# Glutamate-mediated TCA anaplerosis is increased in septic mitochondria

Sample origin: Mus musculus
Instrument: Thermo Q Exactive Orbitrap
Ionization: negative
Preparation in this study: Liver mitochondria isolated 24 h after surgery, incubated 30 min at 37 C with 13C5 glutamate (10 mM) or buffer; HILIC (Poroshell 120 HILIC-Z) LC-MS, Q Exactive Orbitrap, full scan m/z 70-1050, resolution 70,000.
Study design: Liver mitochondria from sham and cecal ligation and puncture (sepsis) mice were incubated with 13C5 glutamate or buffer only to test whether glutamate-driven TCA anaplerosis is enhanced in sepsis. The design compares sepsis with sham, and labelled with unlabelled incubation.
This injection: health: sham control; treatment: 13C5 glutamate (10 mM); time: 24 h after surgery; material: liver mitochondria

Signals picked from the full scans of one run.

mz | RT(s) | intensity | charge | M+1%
380.207 | 1600 | 2.2e6 | 1 | 20
270.245 | 1600 | 3.2e5 | - | -
383.293 | 1600 | 2.3e5 | 1 | 22
187.135 | 1601 | 1.3e6 | 1 | 11
314.198 | 1601 | 5.0e5 | 1 | 21
597.414 | 1601 | 1.9e5 | - | -
411.288 | 1601 | 2.0e5 | - | -
295.204 | 1602 | 5.9e5 | 1 | 19
467.276 | 1602 | 3.7e5 | 1 | 25
343.233 | 1603 | 2.9e5 | - | -
155.108 | 1603 | 2.2e5 | - | -
185.119 | 1605 | 2.0e5 | - | -
207.140 | 1605 | 6.4e5 | 1 | 16
227.166 | 1606 | 3.2e5 | - | -
253.193 | 1606 | 2.0e5 | - | -
309.219 | 1607 | 5.6e5 | 1 | 19
283.265 | 1608 | 3.9e6 | - | -
140.108 | 1608 | 3.7e6 | 1 | 9
211.135 | 1608 | 3.3e6 | 1 | 14
266.213 | 1608 | 3.2e6 | 1 | 16
326.235 | 1608 | 3.2e6 | 1 | 18
194.156 | 1608 | 2.3e6 | - | -
154.064 | 1608 | 2.2e5 | - | -
299.235 | 1608 | 3.5e6 | 1 | 17
383.256 | 1608 | 1.2e6 | - | -
167.145 | 1608 | 7.0e5 | 1 | 12
401.340 | 1609 | 1.0e6 | 1 | 27
280.193 | 1609 | 9.1e5 | 1 | 19
381.238 | 1609 | 4.2e5 | 1 | 22
251.052 | 1609 | 2.0e5 | - | -
547.329 | 1610 | 5.6e5 | 1 | 31
194.156 | 1610 | 2.6e6 | 1 | 12
225.162 | 1610 | 6.5e5 | 1 | 14
318.185 | 1610 | 4.4e5 | 1 | 15
272.188 | 1610 | 3.9e5 | 1 | 19
302.190 | 1610 | 3.1e5 | - | -
377.295 | 1610 | 2.0e5 | - | -
239.068 | 1611 | 1.1e6 | 1 | 11
223.135 | 1611 | 2.3e5 | - | -
384.260 | 1611 | 2.3e5 | - | -
318.981 | 1612 | 3.7e5 | - | -
198.187 | 1612 | 3.7e6 | 1 | 14
339.303 | 1612 | 1.9e6 | 1 | 22
142.124 | 1612 | 1.4e6 | 1 | 10
367.261 | 1612 | 3.6e5 | 1 | 24
324.180 | 1612 | 2.9e5 | 1 | 25
406.184 | 1612 | 2.8e5 | - | -
214.146 | 1612 | 2.1e5 | - | -
113.022 | 1613 | 9.0e5 | - | -
99.007 | 1613 | 2.5e5 | - | -
283.105 | 1613 | 2.0e5 | - | -
196.099 | 1614 | 2.1e5 | - | -
103.040 | 1614 | 3.2e6 | - | -
353.246 | 1614 | 8.9e5 | 1 | 18
296.188 | 1614 | 5.1e5 | 1 | 18
312.183 | 1614 | 3.1e5 | - | -
223.083 | 1614 | 2.5e5 | - | -
127.077 | 1614 | 2.2e5 | - | -
220.148 | 1615 | 3.5e6 | 1 | 12
256.193 | 1615 | 1.0e6 | 1 | 13
251.166 | 1615 | 3.6e5 | - | -
192.116 | 1615 | 3.4e5 | - | -
329.154 | 1615 | 3.0e5 | 1 | 19
587.361 | 1615 | 2.8e5 | 1 | 42
254.177 | 1615 | 2.6e5 | - | -
235.135 | 1615 | 2.3e5 | - | -
239.166 | 1615 | 2.0e5 | - | -
375.180 | 1615 | 3.7e6 | 1 | 18
457.184 | 1615 | 6.7e5 | 1 | 21
345.277 | 1615 | 2.5e5 | 1 | 24
312.292 | 1616 | 1.3e6 | 1 | 24
191.108 | 1617 | 6.3e5 | 1 | 12
299.187 | 1617 | 2.2e5 | - | -
181.010 | 1617 | 3.8e5 | - | -
353.282 | 1617 | 2.5e5 | - | -
167.108 | 1617 | 2.2e5 | - | -
303.006 | 1618 | 2.4e5 | - | -
200.166 | 1618 | 1.9e5 | - | -
498.291 | 1618 | 4.7e5 | 1 | 29
155.108 | 1618 | 3.3e5 | - | -
325.251 | 1618 | 2.0e5 | - | -
310.204 | 1619 | 2.1e5 | - | -
434.268 | 1619 | 2.1e5 | - | -
374.246 | 1619 | 6.2e5 | 1 | 24
246.982 | 1619 | 2.7e5 | - | -
395.329 | 1619 | 2.6e5 | - | -
264.198 | 1619 | 2.4e5 | 1 | 23
227.130 | 1620 | 2.9e5 | - | -
309.172 | 1621 | 6.5e5 | 1 | 22
155.072 | 1621 | 2.2e5 | - | -
342.229 | 1622 | 3.0e6 | 1 | 20
367.298 | 1622 | 2.1e5 | - | -
266.177 | 1623 | 1.0e6 | - | -
318.185 | 1623 | 4.4e5 | 1 | 18
110.976 | 1624 | 4.2e6 | - | -
343.261 | 1624 | 2.4e6 | 1 | 19
283.240 | 1624 | 1.3e6 | 1 | 15
319.217 | 1624 | 4.4e5 | 1 | 16
239.130 | 1624 | 4.2e6 | 1 | 15
195.140 | 1624 | 3.7e6 | 1 | 12
